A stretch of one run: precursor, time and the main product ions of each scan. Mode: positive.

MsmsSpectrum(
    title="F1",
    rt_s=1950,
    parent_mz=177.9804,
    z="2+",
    x=np.array([59.9304, 77.9407, 88.0215, 95.9514, 115.9802, 118.9674, 133.9908, 135.9701, 136.9541, 136.9780, 153.9806, 154.9646, 159.9701, 160.0455, 172.9753, 177.9806, 195.9911]),
    abundance=np.array([5, 5, 8, 6, 3, 100, 32, 64, 10, 6, 36, 46, 12, 14, 10, 47, 8])
)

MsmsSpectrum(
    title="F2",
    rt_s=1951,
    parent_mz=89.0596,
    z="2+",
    x=np.array([52.5459, 54.1176, 55.0545, 58.0290, 64.7181, 71.0685, 72.0443, 72.0808, 74.4216, 87.0038, 89.0597]),
    abundance=np.array([2, 2, 3, 14, 2, 10, 11, 11, 2, 2, 100])
)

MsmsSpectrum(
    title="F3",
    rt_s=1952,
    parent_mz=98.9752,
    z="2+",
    x=np.array([56.9650, 98.9753, 116.9858]),
    abundance=np.array([100, 47, 42])
)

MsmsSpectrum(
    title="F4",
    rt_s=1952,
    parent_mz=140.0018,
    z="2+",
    x=np.array([56.9651, 98.9753, 116.9719, 116.9859, 134.9964, 153.0070]),
    abundance=np.array([14, 100, 15, 93, 60, 7])
)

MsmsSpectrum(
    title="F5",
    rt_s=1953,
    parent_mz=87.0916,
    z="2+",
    x=np.array([59.0494, 59.0607, 70.0652, 72.9372, 87.0917, 90.9476]),
    abundance=np.array([3, 4, 54, 4, 100, 3])
)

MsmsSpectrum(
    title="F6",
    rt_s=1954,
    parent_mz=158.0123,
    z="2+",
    x=np.array([57.9350, 75.9453, 93.9559, 98.9753, 116.9719, 116.9858, 131.9954, 134.9585, 134.9964, 152.9691, 170.9796, 175.9850]),
    abundance=np.array([7, 5, 6, 50, 100, 42, 9, 10, 20, 39, 6, 4])
)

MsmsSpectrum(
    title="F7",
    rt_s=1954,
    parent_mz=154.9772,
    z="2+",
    x=np.array([67.0543, 69.9610, 109.1011, 131.9613, 149.9719, 167.9825, 172.9877]),
    abundance=np.array([7, 11, 4, 76, 100, 6, 3])
)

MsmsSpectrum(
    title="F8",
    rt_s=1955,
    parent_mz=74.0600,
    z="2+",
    x=np.array([56.0498, 57.0338, 74.0600]),
    abundance=np.array([16, 29, 100])
)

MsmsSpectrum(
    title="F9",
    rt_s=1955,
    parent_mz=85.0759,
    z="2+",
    x=np.array([53.3989, 57.0337, 57.0701, 58.0654, 60.4525, 61.3771, 62.7479, 67.0543, 68.0496, 74.5775, 85.0760, 89.3395, 94.7774]),
    abundance=np.array([2, 2, 4, 14, 1, 1, 2, 13, 35, 2, 100, 2, 2])
)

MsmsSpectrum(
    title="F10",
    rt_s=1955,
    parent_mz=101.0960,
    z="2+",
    x=np.array([53.0025, 55.0545, 56.0498, 57.0701, 59.0494, 59.0606, 60.0446, 72.0808, 119.0189]),
    abundance=np.array([8, 32, 9, 100, 7, 48, 10, 6, 33])
)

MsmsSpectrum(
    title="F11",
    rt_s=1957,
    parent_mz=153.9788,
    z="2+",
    x=np.array([68.9626, 70.9418, 76.9566, 86.9731, 88.9523, 94.9673, 109.9890, 127.9996, 130.9629, 148.9735, 153.9792, 166.9840, 171.9894]),
    abundance=np.array([26, 6, 3, 11, 5, 5, 31, 10, 71, 100, 11, 4, 6])
)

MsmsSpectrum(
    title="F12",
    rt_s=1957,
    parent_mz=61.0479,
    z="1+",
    x=np.array([61.0416, 61.0479]),
    abundance=np.array([17, 100])
)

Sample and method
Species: Mus musculus
Acquired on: Thermo Exactive Plus Orbitrap
Treatment: cystine starvation plus LPS
Material: bone marrow-derived macrophages
Method: HILIC, positive mode
Genotype: wild type
Time: 9 h
Sample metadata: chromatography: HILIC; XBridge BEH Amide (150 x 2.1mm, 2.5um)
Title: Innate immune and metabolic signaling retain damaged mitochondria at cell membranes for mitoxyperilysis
